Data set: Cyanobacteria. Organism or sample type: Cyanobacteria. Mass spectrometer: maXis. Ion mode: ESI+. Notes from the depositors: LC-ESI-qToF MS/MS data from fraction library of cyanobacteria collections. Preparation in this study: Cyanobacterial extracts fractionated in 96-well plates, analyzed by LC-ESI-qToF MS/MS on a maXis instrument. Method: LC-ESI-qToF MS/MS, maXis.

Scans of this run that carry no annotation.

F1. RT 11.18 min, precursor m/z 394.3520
394.348 100
226.952 27
158.966 15
322.249 10
134.097 10
191.925 9
353.175 9
389.890 9
172.112 9
329.115 8
346.905 8
349.177 8
261.099 8
392.200 8

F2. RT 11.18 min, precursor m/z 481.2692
481.262 100
441.296 69
443.310 16
442.301 16
144.080 10
455.437 10
185.130 9
440.227 8
244.939 8
479.396 8
254.276 7
279.156 7
314.121 7
446.483 7

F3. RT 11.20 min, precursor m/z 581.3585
545.375 100
546.377 37
547.370 37
226.953 26
579.352 16
379.914 16
536.577 15
282.319 13
537.584 12
539.351 12
243.937 12
242.017 12
197.120 11
578.593 10

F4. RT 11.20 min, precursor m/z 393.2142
393.209 100
391.195 11
310.116 10
134.100 8
268.964 8
361.200 8
236.085 7
227.965 7
178.133 6
154.027 6
180.173 6
243.126 6
391.278 6
223.129 5

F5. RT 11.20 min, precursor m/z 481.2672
481.262 100
441.294 61
442.300 24
412.245 10
479.245 10
416.315 9
188.106 8
443.296 8
464.527 8
155.136 8
277.178 8
315.169 8
439.410 8
478.488 8

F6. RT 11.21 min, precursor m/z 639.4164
283.263 100
569.308 98
158.970 76
284.274 67
235.168 62
572.359 60
272.214 58
265.169 56
623.379 56
200.109 54
310.309 53
569.420 52
637.385 52
136.110 51

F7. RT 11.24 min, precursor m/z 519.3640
519.356 100
483.380 73
517.372 13
484.384 12
485.387 7
517.244 4
270.320 4
499.379 4
441.292 4
226.947 4
337.847 4
451.213 4
481.503 4
270.280 3

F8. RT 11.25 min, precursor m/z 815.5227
815.512 100
226.952 24
158.962 16
243.943 15
812.555 14
447.897 14
135.105 13
265.967 12
813.702 12
150.127 11
218.055 11
407.093 11
216.931 11
273.184 11

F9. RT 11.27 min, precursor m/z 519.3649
519.359 100
483.381 62
484.385 19
485.387 3

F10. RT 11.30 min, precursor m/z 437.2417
305.946 100
107.966 94
157.090 94
251.122 91
435.227 91
233.983 83
301.142 83
379.089 83
184.882 77
379.136 77
406.214 77
423.357 77
150.133 75
240.274 75

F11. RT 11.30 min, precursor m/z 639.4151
639.407 100
283.265 22
570.316 13
122.096 13
226.957 11
596.492 9
621.411 9
408.282 8
521.606 8
543.390 8
360.327 8
636.642 8
498.924 8
183.072 8

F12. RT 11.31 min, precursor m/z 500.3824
226.952 100
362.927 26
158.961 19
497.377 14
451.330 13
320.868 11
133.104 10
294.938 10
497.583 10
498.380 10
453.329 9
109.102 9
430.911 9
496.586 9

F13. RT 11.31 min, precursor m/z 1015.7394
519.356 100
483.380 45
520.360 37
521.357 33
484.382 24
522.357 6
265.960 5
226.953 5
495.577 5
494.555 4
1013.679 4

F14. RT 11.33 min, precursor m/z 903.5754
226.950 100
575.273 53
456.313 42
455.306 40
661.300 32
548.282 28
900.743 27
576.263 27
294.935 25
375.259 24
238.088 21
270.313 21
631.248 20
265.172 19

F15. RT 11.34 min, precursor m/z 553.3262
553.320 100
517.339 4
550.626 4
551.355 4
519.344 2
551.631 2
487.293 2
515.323 1
533.330 1
226.955 1
518.346 1
520.338 1
516.333 1
254.285 1

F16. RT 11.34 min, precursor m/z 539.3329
536.576 100
537.573 61
537.331 26
537.236 23
399.175 22
502.500 19
469.334 18
471.335 17
210.118 17
265.966 16
182.193 15
268.309 14
455.310 14
240.271 14

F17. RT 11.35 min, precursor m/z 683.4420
683.436 100
150.126 14
681.429 12
647.962 9
680.599 9
165.011 8
289.095 8
513.323 8
233.992 8
243.945 8
209.044 7
134.096 7
140.968 7
207.160 7

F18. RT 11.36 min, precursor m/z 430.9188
226.951 100
429.313 24
158.962 17
227.955 16
362.923 11
428.356 10
241.998 9
294.940 8
391.259 8
121.996 8
133.084 8
311.296 8
329.321 8
232.081 7

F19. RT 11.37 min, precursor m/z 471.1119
471.105 100
469.328 83
172.116 34
469.381 22
469.256 21
265.964 16
329.168 10
309.230 7
174.114 7
116.052 6
129.989 6
288.043 6
391.361 6
289.135 6

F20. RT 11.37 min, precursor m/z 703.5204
703.510 100
226.950 47
430.914 30
591.384 24
362.931 18
158.962 17
592.388 13
498.906 13
566.891 12
479.260 10
699.993 10
699.493 9
294.938 7
153.053 7

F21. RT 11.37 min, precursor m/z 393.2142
393.209 100
149.024 10
158.964 9
391.208 7
230.203 6
329.252 6
391.261 6
197.973 5
282.167 5
262.035 5
336.371 5
226.949 5
242.925 5
223.132 5

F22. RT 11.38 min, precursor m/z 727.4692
727.461 100
557.349 28
685.435 25
270.982 23
305.170 14
510.387 13
725.534 12
686.437 11
698.482 11
724.756 11
444.991 11
316.938 10
724.499 10
130.016 10

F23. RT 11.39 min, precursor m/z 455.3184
455.313 100
453.526 33
452.521 13
453.283 10
242.280 10
413.275 10
175.010 9
318.922 9
317.076 8
452.292 8
363.720 8
416.117 8
453.798 8
453.397 8

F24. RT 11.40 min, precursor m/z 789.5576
789.548 100
279.083 58
226.952 42
447.904 28
158.966 26
251.091 21
787.467 19
233.081 17
297.102 17
379.924 16
719.880 16
787.611 15
430.912 14
229.123 13

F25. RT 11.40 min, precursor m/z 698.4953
698.487 100
226.954 53
158.965 32
311.297 25
253.073 14
312.298 14
387.251 13
695.997 13
696.637 12
430.923 12
280.132 11
498.903 10
245.150 10
265.960 10

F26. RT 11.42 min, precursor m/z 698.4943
698.488 100
226.952 47
430.915 19
566.890 17
311.293 14
362.925 13
696.654 12
243.938 12
150.131 11
694.480 10
591.380 10
136.108 9
634.896 9
158.964 8

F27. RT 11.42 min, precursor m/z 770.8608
226.952 100
566.895 43
430.913 36
702.870 29
362.927 28
634.886 27
703.511 25
498.901 17
175.100 13
464.378 13
768.507 12
263.135 12
427.174 12
730.420 12

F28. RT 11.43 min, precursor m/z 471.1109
471.106 100
469.327 70
265.963 17
172.116 17
116.052 11
337.137 7
427.274 7
395.153 6
468.301 6
468.344 6
385.189 5
288.035 5
271.985 5
270.973 4

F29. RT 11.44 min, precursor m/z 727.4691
727.458 100
226.954 26
725.552 19
685.427 18
306.214 15
439.263 12
158.964 12
690.489 12
725.486 11
551.384 11
253.075 10
305.198 10
550.688 10
679.080 10

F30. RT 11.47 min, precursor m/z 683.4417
683.432 100
226.952 13
158.964 12
248.146 11
681.488 11
515.909 9
613.350 9
149.130 9
150.130 9
173.162 9
461.333 8
275.160 8
328.267 7
517.343 7

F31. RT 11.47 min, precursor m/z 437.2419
371.163 100
434.318 36
184.895 33
149.052 30
435.235 29
150.130 29
299.021 27
209.081 27
188.983 26
325.680 26
417.197 26
295.148 25
390.267 25
434.754 25

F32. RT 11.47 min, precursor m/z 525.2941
525.286 100
522.593 82
480.511 36
523.595 29
523.559 24
325.066 20
455.313 15
481.507 12
483.406 12
469.388 11
486.373 11
246.114 11
248.175 10
482.520 10

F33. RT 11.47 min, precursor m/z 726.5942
685.431 100
726.585 87
226.953 44
309.134 43
362.942 33
724.474 31
276.107 30
275.166 28
437.850 28
657.365 27
440.285 27
687.245 27
111.044 26
163.008 26

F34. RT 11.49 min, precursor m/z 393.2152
391.214 100
158.963 71
226.957 64
149.023 58
374.246 53
390.302 52
235.052 51
306.900 49
128.961 48
390.233 48
297.972 47
217.106 45
391.171 42
325.052 41

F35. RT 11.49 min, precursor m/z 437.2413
437.236 100
435.218 20
371.158 13
165.013 11
321.870 11
252.878 10
300.979 9
301.210 9
200.205 9
184.889 8
161.131 8
172.108 8
435.384 7
215.254 7

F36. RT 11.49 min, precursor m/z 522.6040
455.308 100
270.320 95
520.324 92
520.452 87
480.512 65
503.309 61
393.209 57
441.302 57
277.092 54
301.058 51
298.348 50
327.355 50
300.958 49
337.171 49

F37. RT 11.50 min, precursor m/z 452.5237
413.263 100
158.963 53
187.038 48
298.931 48
175.013 45
312.327 42
450.365 42
315.158 41
386.209 40
165.011 39
411.320 39
254.288 37
373.161 37
450.260 35

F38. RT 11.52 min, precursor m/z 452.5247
187.040 100
214.974 42
413.264 39
228.268 36
450.250 34
158.979 32
226.956 32
381.301 32
451.010 32
141.124 31
181.120 30
371.169 29
382.297 28
405.200 28

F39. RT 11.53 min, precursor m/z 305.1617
305.158 100
303.153 9
213.245 5
303.138 5
107.015 4
253.109 4
140.109 4
303.110 3
197.106 3
303.187 3

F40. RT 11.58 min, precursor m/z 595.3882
595.382 100
158.959 20
525.283 13
592.373 13
593.395 11
592.653 10
593.633 10
373.250 10
481.349 9
226.256 8
492.535 8
338.214 8
431.958 8
525.445 8

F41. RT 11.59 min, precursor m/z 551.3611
551.357 100
282.314 43
254.290 35
481.260 34
298.347 31
482.264 24
136.113 20
549.385 19
429.072 18
548.384 17
199.120 16
413.171 16
457.334 16
549.323 16

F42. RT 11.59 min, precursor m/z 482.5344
482.528 100
441.299 69
480.516 24
442.298 21
479.295 20
413.259 17
257.271 15
276.933 15
349.289 14
415.240 14
463.401 14
268.094 14
109.081 13
419.815 13

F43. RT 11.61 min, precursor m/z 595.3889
595.381 100
492.552 23
525.280 21
158.963 15
551.585 15
593.633 15
282.315 13
529.330 12
430.935 12
169.093 10
185.135 10
392.922 10
93.071 10
207.135 10

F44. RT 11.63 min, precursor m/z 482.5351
441.298 100
482.530 69
442.300 23
205.083 21
254.281 15
414.261 15
210.115 11
215.112 10
465.387 10
480.525 10
282.319 10
443.349 10
439.272 9
257.277 9

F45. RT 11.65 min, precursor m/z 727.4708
727.461 100
685.435 42
248.146 30
232.986 16
686.438 16
362.924 14
430.908 12
524.830 10
725.462 10
162.131 9
724.787 9
320.858 9
249.152 9
292.921 9

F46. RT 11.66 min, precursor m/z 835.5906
226.951 100
835.582 37
566.888 28
430.910 20
702.866 19
158.963 19
498.902 18
833.593 18
634.872 17
294.936 17
771.482 16
832.594 16
413.275 14
260.110 13

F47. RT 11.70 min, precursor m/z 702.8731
430.914 100
226.953 82
158.964 39
362.926 24
498.900 24
566.886 16
698.974 13
669.963 12
258.155 12
700.641 11
330.142 10
227.958 10
667.447 9
150.126 9

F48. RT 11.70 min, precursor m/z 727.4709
685.431 100
686.443 26
226.951 26
725.527 24
158.963 24
265.974 23
724.564 21
724.465 20
430.917 18
309.160 17
471.385 17
525.295 17
294.937 17
656.383 17

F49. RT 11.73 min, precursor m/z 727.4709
685.435 100
727.461 62
686.441 47
687.446 27
725.680 17
724.483 11
226.953 11
698.518 9
158.962 9
175.957 8
592.810 8
379.911 7
557.433 7
265.958 7

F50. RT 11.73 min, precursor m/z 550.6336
550.627 100
503.248 15
547.343 14
244.130 11
485.799 9
268.296 9
282.277 9
380.028 9
441.309 9
254.287 9
520.582 9
548.365 9
481.255 9
283.318 8

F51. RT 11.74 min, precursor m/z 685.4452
683.431 100
665.472 24
683.508 16
618.486 16
639.468 15
617.497 15
379.911 15
664.461 15
496.271 12
226.949 11
447.901 11
248.107 10
375.209 10
231.200 10

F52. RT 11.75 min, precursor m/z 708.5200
495.264 100
708.510 71
663.452 58
551.330 45
496.267 31
439.200 28
607.397 19
552.338 18
665.464 16
706.547 16
664.459 14
704.515 12
337.218 10
440.205 10

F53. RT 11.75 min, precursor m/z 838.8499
226.949 100
836.576 29
566.889 27
173.079 26
430.917 23
702.870 21
634.872 19
771.484 18
158.962 17
432.926 17
498.900 16
176.125 16
362.923 16
294.938 14

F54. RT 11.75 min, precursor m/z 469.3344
265.963 100
172.114 78
467.537 70
116.052 69
467.381 59
334.964 53
467.498 52
200.950 51
289.122 50
466.311 50
331.111 48
242.240 43
298.137 43
128.140 43

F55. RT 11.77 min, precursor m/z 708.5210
495.267 100
708.510 60
663.454 52
551.327 39
496.269 31
664.458 24
439.202 18
552.327 17
607.392 13
665.461 9
440.205 5
608.394 5
497.274 5

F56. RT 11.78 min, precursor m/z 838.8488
173.079 100
226.950 86
566.889 23
158.964 23
702.860 20
362.927 18
430.912 14
432.268 14
830.857 13
634.891 12
294.942 12
431.255 11
835.553 10
174.132 9

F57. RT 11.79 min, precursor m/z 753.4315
685.434 100
686.441 37
687.443 18
94.066 14
226.952 14
726.455 6
751.508 6
365.209 6
410.348 6
420.892 5
293.145 5
352.173 5
575.133 5
208.900 5

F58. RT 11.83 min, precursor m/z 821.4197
685.437 100
686.441 41
226.950 25
162.130 21
164.144 18
819.595 15
362.922 13
687.436 11
818.505 11
158.097 10
726.465 9
488.331 8
227.962 8
158.153 8

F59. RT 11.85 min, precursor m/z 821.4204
685.435 100
686.439 50
226.953 22
164.146 20
162.127 18
488.331 16
158.091 14
161.105 13
362.922 13
447.933 12
515.894 11
687.448 10
819.572 10
543.330 9

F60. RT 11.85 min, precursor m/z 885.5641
885.551 100
226.951 38
217.104 30
218.111 23
227.148 19
583.874 16
229.142 13
219.108 12
259.096 10
473.197 10
256.955 10
566.882 10
577.307 10
629.521 10

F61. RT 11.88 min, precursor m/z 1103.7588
685.431 100
686.438 33
687.441 26
442.294 24
430.911 21
226.953 19
640.925 18
362.924 15
447.903 15
1103.749 14
762.752 14
441.301 13
894.537 13
209.049 13

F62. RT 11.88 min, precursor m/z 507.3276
507.326 100
441.295 18
371.154 15
464.245 10
505.520 10
354.241 9
504.512 9
460.231 8
440.141 8
438.247 8
477.536 7
504.398 7
437.224 7
459.238 7

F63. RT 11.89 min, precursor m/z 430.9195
226.951 100
429.314 18
429.257 14
158.961 12
362.934 10
159.969 8
312.291 7
377.255 7
287.183 7
429.222 7
261.135 7
294.939 7
360.236 6
363.147 6

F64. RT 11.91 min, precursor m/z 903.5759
903.563 100
606.280 83
605.278 70
226.951 67
520.241 47
901.587 41
521.245 39
362.927 35
492.254 32
531.239 32
623.285 28
158.963 27
636.287 25
634.881 25

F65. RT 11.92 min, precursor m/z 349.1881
347.165 100
347.256 95
218.172 92
307.263 54
347.214 52
281.258 49
309.216 49
213.044 45
215.062 45
219.848 44
241.067 43
331.270 43

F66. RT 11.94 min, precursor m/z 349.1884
349.184 100
347.258 12
347.171 6
148.938 6
219.205 6
191.074 6
204.030 6
347.134 6
210.222 6
215.085 5
221.974 5
160.130 5
197.976 5
275.171 5

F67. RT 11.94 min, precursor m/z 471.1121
471.106 100
172.116 36
469.328 34
226.955 27
265.964 16
116.054 15
266.961 12
469.288 10
467.827 10
321.046 10
207.951 9
401.180 8
468.374 8
431.221 8

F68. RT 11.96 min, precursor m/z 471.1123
471.107 100
469.323 21
172.117 19
265.964 16
469.388 13
226.951 12
468.299 11
468.806 9
116.053 9
129.987 9
270.975 8
200.950 7
469.256 7
385.177 7

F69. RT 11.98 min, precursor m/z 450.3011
450.298 100
226.949 23
138.037 20
415.324 18
243.945 17
248.143 13
381.299 11
194.095 9
227.950 9
192.082 8
368.170 8
179.082 8
184.900 8
412.969 8

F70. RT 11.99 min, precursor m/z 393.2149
393.209 100
391.284 11
144.979 7
226.951 7
257.079 7
362.184 7
244.130 7
322.982 7
315.264 6
390.252 6
325.239 6
351.255 5
316.810 5
376.216 5

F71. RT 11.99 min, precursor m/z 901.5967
901.585 100
226.952 63
605.277 53
549.246 45
623.281 42
606.282 37
531.241 28
158.964 22
559.232 21
624.293 19
167.029 18
658.555 18
657.539 17
403.299 17

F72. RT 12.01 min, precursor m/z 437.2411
437.236 100
371.157 17
367.193 8
226.946 8
435.362 8
406.724 7
219.014 7
435.215 7
405.296 7
232.985 7
372.278 6
291.189 6
315.158 6
372.164 6

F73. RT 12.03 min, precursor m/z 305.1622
305.159 100
162.026 5
251.096 4
129.989 4
212.240 4
264.155 4
235.092 4
213.250 3
248.141 3
303.145 3
191.949 3
259.137 3
303.101 3

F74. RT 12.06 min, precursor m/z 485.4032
485.396 100
482.529 42
483.527 24
482.264 14
482.317 11
441.298 10
265.966 8
483.262 7
226.951 7
477.391 5
243.237 5
303.150 5
253.134 5
323.217 5

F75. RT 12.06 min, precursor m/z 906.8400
226.951 100
485.394 24
538.248 17
903.561 17
499.907 13
283.255 13
243.936 12
770.852 12
605.283 12
607.281 12
904.579 12
430.911 11
566.888 11
634.872 11

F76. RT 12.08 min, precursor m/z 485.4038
485.397 100
482.527 19
483.533 10
441.292 3
442.303 3
482.272 3
483.266 2
129.987 2
443.304 2
483.338 2
216.931 1
136.115 1
251.071 1
144.078 1

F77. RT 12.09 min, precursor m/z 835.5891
226.951 100
566.892 40
430.920 39
835.582 27
158.965 19
702.852 18
634.885 18
362.927 17
314.255 14
243.946 13
294.939 13
120.989 13
442.347 12
770.863 12

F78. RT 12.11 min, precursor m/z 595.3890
595.380 100
550.589 20
226.952 18
525.288 16
592.651 16
282.311 16
284.290 15
509.275 12
371.147 10
372.170 10
430.922 10
492.552 10
510.562 10
407.443 10

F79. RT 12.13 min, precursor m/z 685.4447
683.430 100
682.633 16
226.953 15
682.546 15
501.319 13
141.171 13
682.392 13
158.971 12
620.916 11
296.168 10
442.241 10
682.697 10
264.136 10
328.916 10

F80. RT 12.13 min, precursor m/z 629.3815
158.966 100
627.441 100
627.372 81
270.978 74
627.475 67
217.109 65
599.387 60
603.883 58
425.143 56
427.206 56
481.243 56
227.967 55
376.358 55
218.916 54

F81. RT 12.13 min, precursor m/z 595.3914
226.954 100
492.548 62
525.295 62
553.441 58
158.962 54
218.116 45
362.929 39
233.113 39
389.049 37
555.445 37
593.362 37
252.878 36
314.180 36
120.989 33

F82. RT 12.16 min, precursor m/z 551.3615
551.354 100
549.575 22
297.182 17
549.345 17
282.314 14
232.136 12
245.085 12
481.263 10
517.329 10
548.366 10
199.098 10
482.272 10
257.308 9
465.265 9

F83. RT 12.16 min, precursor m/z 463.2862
226.949 100
393.206 53
97.077 34
305.170 34
129.986 33
445.385 33
327.150 33
461.401 32
242.912 31
350.882 31
350.181 30
445.482 30
373.296 29
158.962 28

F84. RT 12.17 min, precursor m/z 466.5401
463.282 100
265.960 71
463.777 55
464.288 50
463.215 47
422.194 44
463.811 41
331.034 40
214.266 37
226.950 36
464.171 36
156.074 34
188.070 33
419.219 33

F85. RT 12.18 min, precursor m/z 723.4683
685.432 100
248.146 89
278.102 41
249.152 29
661.479 29
686.442 26
232.119 24
687.449 23
279.096 21
226.950 20
123.081 18
428.344 17
119.094 17
721.483 16

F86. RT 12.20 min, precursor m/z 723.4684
248.148 100
685.436 93
296.113 49
278.103 44
705.450 34
661.473 32
226.950 31
278.283 31
686.431 31
249.150 27
706.450 27
123.079 24
428.345 24
172.108 23

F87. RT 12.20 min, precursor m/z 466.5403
466.534 100
226.949 11
463.301 7
242.287 7
265.965 6
129.989 4
149.028 4
430.936 4
386.267 4
463.776 4
464.301 4
243.946 4
367.212 4
463.335 4

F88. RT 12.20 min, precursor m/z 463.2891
226.952 100
158.961 51
461.249 31
461.279 28
393.211 26
306.210 24
424.172 24
394.208 24
460.816 23
461.320 23
237.107 23
189.086 22
214.251 22
237.190 22

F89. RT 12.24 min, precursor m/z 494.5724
494.567 100
226.952 10
362.927 4
455.314 2
455.122 1
463.782 1
492.532 1
242.288 1
425.132 1
490.596 1
300.993 1
156.985 1
457.110 1
471.796 1

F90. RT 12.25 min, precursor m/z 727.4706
685.436 100
686.441 42
401.301 26
402.297 19
725.471 16
226.953 13
725.536 10
158.963 10
235.132 9
312.194 9
455.361 9
125.048 9
97.099 9
725.591 9

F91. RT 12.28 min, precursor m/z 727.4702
685.435 100
686.433 88
226.951 41
401.301 39
158.962 33
725.479 30
362.924 25
725.544 21
136.124 19
413.070 18
248.147 17
165.015 16
663.551 15
214.161 15
